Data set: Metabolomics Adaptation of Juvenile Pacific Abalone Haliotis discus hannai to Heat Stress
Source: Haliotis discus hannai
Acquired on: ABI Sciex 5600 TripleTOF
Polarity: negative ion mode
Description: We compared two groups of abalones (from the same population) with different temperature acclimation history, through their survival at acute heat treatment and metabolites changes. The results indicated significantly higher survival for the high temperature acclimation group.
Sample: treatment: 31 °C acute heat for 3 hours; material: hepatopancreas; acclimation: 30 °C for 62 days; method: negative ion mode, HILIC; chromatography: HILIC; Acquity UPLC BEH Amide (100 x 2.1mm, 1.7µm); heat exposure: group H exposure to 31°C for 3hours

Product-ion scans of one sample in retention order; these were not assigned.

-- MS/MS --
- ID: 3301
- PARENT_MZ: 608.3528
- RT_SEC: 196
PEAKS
1) 534.284	9999
2) 124.961	1721
3) 139.983	1721
4) 242.076	1721
5) 291.195	1721
6) 482.883	1721
7) 489.735	1721
8) 491.257	1721
9) 558.246	1721
10) 112.004	1476
11) 122.982	1476
12) 155.973	1476
13) 180.068	1476
14) 193.948	1476
15) 224.073	1476
16) 269.887	1476
17) 289.949	1476
18) 297.208	1476

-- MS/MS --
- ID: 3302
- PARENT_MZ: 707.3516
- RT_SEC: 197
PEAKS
1) 111.019	9999
2) 449.229	9999
3) 543.241	9999
4) 647.093	9999
5) 663.229	9999
6) 61.990	8572
7) 83.045	8572
8) 87.020	8572
9) 97.980	8572
10) 137.997	8572
11) 146.956	8572
12) 152.004	8572
13) 229.026	8572
14) 309.198	8572
15) 368.016	8572
16) 390.944	8572
17) 402.921	8572
18) 418.930	8572

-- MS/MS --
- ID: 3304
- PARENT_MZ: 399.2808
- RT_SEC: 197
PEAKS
1) 130.087	9999
2) 222.137	9999
3) 225.242	9999
4) 59.020	5000
5) 115.083	5000
6) 122.976	5000
7) 216.994	5000
8) 221.909	5000
9) 222.762	5000
10) 222.936	5000
11) 223.163	5000
12) 224.848	5000
13) 225.050	5000
14) 226.179	5000
15) 226.807	5000
16) 226.994	5000
17) 227.197	5000
18) 227.966	5000

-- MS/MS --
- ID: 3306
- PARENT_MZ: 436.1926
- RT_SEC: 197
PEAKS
1) 256.096	9999
2) 144.070	6664
3) 59.018	3332
4) 122.976	3332
5) 127.050	3332
6) 188.083	3332
7) 219.973	3332
8) 255.079	3332
9) 333.217	3332
10) 351.228	3332
11) 392.156	3332
12) 61.990	2856
13) 80.966	2856
14) 94.983	2856
15) 113.062	2856
16) 120.024	2856
17) 128.031	2856
18) 137.092	2856

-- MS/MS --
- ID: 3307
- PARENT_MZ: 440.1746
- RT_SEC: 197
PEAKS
1) 61.988	9999
2) 113.039	5000
3) 290.121	5000
4) 297.914	5000
5) 69.001	4284
6) 84.025	4284
7) 97.041	4284
8) 133.064	4284
9) 155.081	4284
10) 164.045	4284
11) 181.058	4284
12) 192.961	4284
13) 198.060	4284
14) 200.043	4284
15) 204.964	4284
16) 215.094	4284
17) 223.976	4284
18) 237.125	4284

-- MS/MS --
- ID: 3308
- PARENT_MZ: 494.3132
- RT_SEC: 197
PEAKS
1) 297.245	9999
2) 122.979	4826
3) 269.221	3217
4) 431.188	3217
5) 61.991	1609
6) 196.040	1609
7) 358.131	1609
8) 79.952	1379
9) 83.051	1379
10) 94.920	1379
11) 119.940	1379
12) 123.977	1379
13) 140.007	1379
14) 142.016	1379
15) 151.091	1379
16) 179.066	1379
17) 180.044	1379
18) 184.999	1379

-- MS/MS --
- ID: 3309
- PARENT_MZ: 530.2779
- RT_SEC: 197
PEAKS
1) 61.986	9999
2) 333.206	3515
3) 122.970	1758
4) 297.245	1758
5) 480.308	1758
6) 494.280	1758
7) 69.034	1506
8) 86.001	1506
9) 92.923	1506
10) 107.028	1506
11) 109.102	1506
12) 121.098	1506
13) 123.077	1506
14) 154.015	1506
15) 155.072	1506
16) 164.001	1506
17) 177.088	1506
18) 183.109	1506

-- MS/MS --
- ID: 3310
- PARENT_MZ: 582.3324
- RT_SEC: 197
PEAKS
1) 530.241	9999
2) 564.319	9999
3) 94.923	8571
4) 109.043	8571
5) 122.021	8571
6) 159.074	8571
7) 161.004	8571
8) 198.090	8571
9) 239.118	8571
10) 266.043	8571
11) 269.027	8571
12) 277.078	8571
13) 287.073	8571
14) 303.252	8571
15) 314.113	8571
16) 315.215	8571
17) 317.211	8571
18) 339.979	8571

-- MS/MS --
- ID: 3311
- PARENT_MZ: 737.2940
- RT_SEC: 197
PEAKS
1) 397.134	9999
2) 564.286	2500
3) 581.236	2500
4) 677.390	2500
5) 116.975	2143
6) 119.031	2143
7) 122.981	2143
8) 139.112	2143
9) 146.965	2143
10) 152.034	2143
11) 171.885	2143
12) 175.027	2143
13) 176.063	2143
14) 182.990	2143
15) 287.080	2143
16) 299.926	2143
17) 345.234	2143
18) 371.164	2143

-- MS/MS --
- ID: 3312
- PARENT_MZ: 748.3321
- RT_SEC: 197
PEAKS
1) 200.049	9999
2) 242.061	8784
3) 704.297	8784
4) 737.235	8784
5) 505.235	5271
6) 461.237	3515
7) 660.323	3515
8) 686.278	3515
9) 730.277	3515
10) 146.963	1758
11) 463.246	1758
12) 485.162	1758
13) 503.256	1758
14) 529.226	1758
15) 534.223	1758
16) 547.241	1758
17) 642.284	1758
18) 688.160	1758

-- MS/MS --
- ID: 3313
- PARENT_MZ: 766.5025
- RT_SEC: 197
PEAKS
1) 748.300	9999
2) 704.305	5000
3) 200.053	2500
4) 485.215	2500
5) 524.812	2500
6) 660.273	2500
7) 686.289	2500
8) 730.269	2500
9) 63.989	2142
10) 94.928	2142
11) 155.987	2142
12) 250.098	2142
13) 265.061	2142
14) 361.888	2142
15) 461.231	2142
16) 490.239	2142
17) 502.232	2142
18) 505.197	2142

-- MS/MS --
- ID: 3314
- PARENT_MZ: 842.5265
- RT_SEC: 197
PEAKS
1) 782.449	9999
2) 61.989	1250
3) 200.049	1250
4) 119.948	625
5) 122.970	625
6) 154.035	625
7) 766.438	625
8) 780.799	625
9) 783.388	625
10) 92.927	536
11) 255.092	536
12) 257.006	536
13) 274.138	536
14) 276.788	536
15) 339.195	536
16) 459.139	536
17) 686.819	536
18) 704.167	536

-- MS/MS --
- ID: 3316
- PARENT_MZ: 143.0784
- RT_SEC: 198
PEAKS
1) 59.019	9999
2) 80.919	9999
3) 81.954	9999
4) 60.019	5000
5) 61.023	5000
6) 44.999	4284
7) 67.032	4284
8) 71.049	4284
9) 83.051	4284
10) 89.018	4284

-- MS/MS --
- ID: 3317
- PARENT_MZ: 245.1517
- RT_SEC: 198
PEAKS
1) 85.030	9999
2) 59.015	6664
3) 148.970	6664
4) 71.010	3332
5) 98.023	3332
6) 129.092	3332
7) 185.117	3332
8) 41.006	2856
9) 42.002	2856
10) 57.035	2856
11) 61.986	2856
12) 72.991	2856
13) 75.015	2856
14) 78.915	2856
15) 79.956	2856
16) 83.049	2856
17) 87.049	2856
18) 102.003	2856

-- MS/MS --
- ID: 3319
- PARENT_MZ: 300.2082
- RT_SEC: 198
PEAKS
1) 218.008	9999
2) 224.031	9999
3) 59.019	5000
4) 61.989	5000
5) 88.041	5000
6) 96.961	5000
7) 138.964	5000
8) 174.010	5000
9) 175.085	5000
10) 176.096	5000
11) 198.991	5000
12) 211.149	5000
13) 217.000	5000
14) 83.049	4284
15) 98.030	4284
16) 100.038	4284
17) 102.055	4284
18) 111.016	4284

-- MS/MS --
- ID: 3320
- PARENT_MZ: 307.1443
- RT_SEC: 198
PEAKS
1) 164.073	9999
2) 128.039	6664
3) 59.016	3332
4) 61.991	3332
5) 122.976	3332
6) 138.036	3332
7) 147.035	3332
8) 214.079	3332
9) 41.005	2856
10) 78.919	2856
11) 79.956	2856
12) 80.915	2856
13) 89.022	2856
14) 98.945	2856
15) 111.020	2856
16) 112.031	2856
17) 113.046	2856
18) 121.039	2856

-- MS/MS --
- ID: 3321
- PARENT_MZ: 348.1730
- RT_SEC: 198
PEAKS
1) 158.090	9999
2) 61.991	3332
3) 79.958	3332
4) 164.068	3332
5) 200.097	3332
6) 113.068	2856
7) 119.030	2856
8) 124.008	2856
9) 128.040	2856
10) 130.058	2856
11) 146.864	2856
12) 147.047	2856
13) 162.950	2856
14) 168.052	2856
15) 181.061	2856
16) 189.977	2856
17) 190.079	2856
18) 201.110	2856

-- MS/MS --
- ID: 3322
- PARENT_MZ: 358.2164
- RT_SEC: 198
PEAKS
1) 61.988	9999
2) 128.034	5000
3) 59.017	2500
4) 115.090	2500
5) 257.935	2500
6) 259.922	2500
7) 63.959	2142
8) 106.980	2142
9) 110.021	2142
10) 111.004	2142
11) 113.043	2142
12) 116.080	2142
13) 116.925	2142
14) 126.909	2142
15) 155.081	2142
16) 168.025	2142
17) 177.970	2142
18) 179.047	2142

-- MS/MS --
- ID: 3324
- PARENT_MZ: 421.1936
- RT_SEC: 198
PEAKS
1) 59.012	9999
2) 120.958	9999
3) 358.195	6664
4) 365.213	6664
5) 61.992	3332
6) 94.982	3332
7) 233.008	3332
8) 241.012	3332
9) 247.018	3332
10) 255.094	3332
11) 255.213	3332
12) 256.979	3332
13) 294.895	3332
14) 377.065	3332
15) 385.257	3332
16) 80.914	2856
17) 102.953	2856
18) 115.089	2856

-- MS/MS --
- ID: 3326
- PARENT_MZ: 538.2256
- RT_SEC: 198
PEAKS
1) 520.193	9999
2) 86.004	6664
3) 113.039	6664
4) 284.076	6664
5) 503.152	6664
6) 61.991	3332
7) 165.007	3332
8) 351.252	3332
9) 471.132	3332
10) 488.172	3332
11) 496.279	3332
12) 120.013	2856
13) 122.978	2856
14) 131.049	2856
15) 154.021	2856
16) 158.967	2856
17) 166.031	2856
18) 173.084	2856

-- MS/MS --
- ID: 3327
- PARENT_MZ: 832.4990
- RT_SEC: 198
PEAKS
1) 566.271	9999
2) 772.961	5000
3) 118.973	4283
4) 153.037	4283
5) 154.045	4283
6) 166.065	4283
7) 181.010	4283
8) 197.936	4283
9) 298.128	4283
10) 318.121	4283
11) 445.187	4283
12) 455.206	4283
13) 488.176	4283
14) 500.259	4283
15) 538.343	4283
16) 583.121	4283
17) 589.072	4283
18) 595.988	4283

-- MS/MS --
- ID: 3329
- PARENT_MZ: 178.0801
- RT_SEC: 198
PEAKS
1) 59.022	9999
2) 72.046	9999
3) 100.045	9999
4) 58.032	5000
5) 61.988	5000
6) 88.037	5000
7) 90.058	5000
8) 116.024	5000
9) 141.870	5000
10) 148.066	5000
11) 40.018	4284
12) 42.006	4284
13) 70.033	4284
14) 73.029	4284
15) 75.012	4284
16) 77.015	4284
17) 78.920	4284
18) 82.026	4284

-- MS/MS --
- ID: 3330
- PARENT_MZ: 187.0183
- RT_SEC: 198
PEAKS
1) 44.997	9999
2) 59.017	9999
3) 115.021	5000
4) 125.097	5000
5) 61.988	4284
6) 71.018	4284
7) 80.958	4284
8) 82.006	4284
9) 83.053	4284
10) 85.050	4284
11) 86.024	4284
12) 98.994	4284
13) 100.051	4284
14) 113.100	4284
15) 116.048	4284
16) 131.089	4284

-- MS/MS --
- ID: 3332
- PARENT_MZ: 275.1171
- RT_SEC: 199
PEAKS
1) 109.042	9999
2) 127.053	7499
3) 59.015	5000
4) 112.041	5000
5) 214.972	5000
6) 61.986	2500
7) 80.914	2500
8) 91.055	2500
9) 61.019	2142
10) 68.995	2142
11) 83.967	2142
12) 85.034	2142
13) 92.925	2142
14) 94.065	2142
15) 95.976	2142
16) 96.958	2142
17) 98.002	2142
18) 100.076	2142

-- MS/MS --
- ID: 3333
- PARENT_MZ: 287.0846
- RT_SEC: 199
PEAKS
1) 225.160	9999
2) 59.016	7499
3) 122.979	5000
4) 180.021	5000
5) 227.199	5000
6) 41.999	2500
7) 79.961	2500
8) 83.055	2500
9) 106.977	2500
10) 109.039	2500
11) 154.000	2500
12) 179.012	2500
13) 198.066	2500
14) 241.071	2500
15) 60.017	2142
16) 61.019	2142
17) 78.933	2142
18) 80.913	2142

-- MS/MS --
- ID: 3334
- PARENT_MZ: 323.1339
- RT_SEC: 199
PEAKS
1) 59.012	9999
2) 241.074	9999
3) 287.080	9999
4) 61.990	5000
5) 96.957	5000
6) 122.979	5000
7) 159.015	5000
8) 179.025	5000
9) 189.062	5000
10) 227.167	5000
11) 279.065	5000
12) 44.016	4284
13) 48.992	4284
14) 78.921	4284
15) 80.916	4284
16) 87.009	4284
17) 99.005	4284
18) 127.053	4284

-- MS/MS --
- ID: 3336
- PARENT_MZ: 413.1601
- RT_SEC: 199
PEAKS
1) 61.986	9999
2) 255.085	9477
3) 122.978	1175
4) 59.016	588
5) 155.043	588
6) 257.100	588
7) 283.101	588
8) 375.138	588

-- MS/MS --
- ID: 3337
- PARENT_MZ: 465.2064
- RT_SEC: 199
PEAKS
1) 61.989	9999
2) 122.973	6664
3) 375.130	6664
4) 429.227	6664
5) 78.914	3332
6) 136.888	3332
7) 171.075	3332
8) 223.096	3332
9) 255.094	3332
10) 283.106	3332
11) 300.886	3332
12) 322.131	3332
13) 323.103	3332
14) 385.235	3332
15) 399.220	3332
16) 405.212	3332
17) 80.916	2856
18) 98.975	2856

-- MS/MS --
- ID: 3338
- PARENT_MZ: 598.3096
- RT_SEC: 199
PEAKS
1) 180.992	9999
2) 511.242	9999
3) 61.991	5000
4) 200.041	5000
5) 420.035	5000
6) 429.209	5000
7) 465.236	5000
8) 554.260	5000
9) 562.252	5000
10) 78.959	4284
11) 89.022	4284
12) 92.929	4284
13) 99.954	4284
14) 211.133	4284
15) 221.027	4284
16) 266.261	4284
17) 270.109	4284
18) 271.200	4284

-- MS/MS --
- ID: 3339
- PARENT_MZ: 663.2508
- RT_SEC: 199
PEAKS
1) 606.190	9999
2) 589.157	3215
3) 632.171	2142
4) 563.192	1071
5) 564.173	1071
6) 631.175	1071
7) 122.974	918
8) 123.974	918
9) 150.979	918
10) 153.993	918
11) 155.041	918
12) 268.062	918
13) 287.078	918
14) 298.086	918
15) 304.237	918
16) 312.109	918
17) 337.158	918
18) 372.142	918
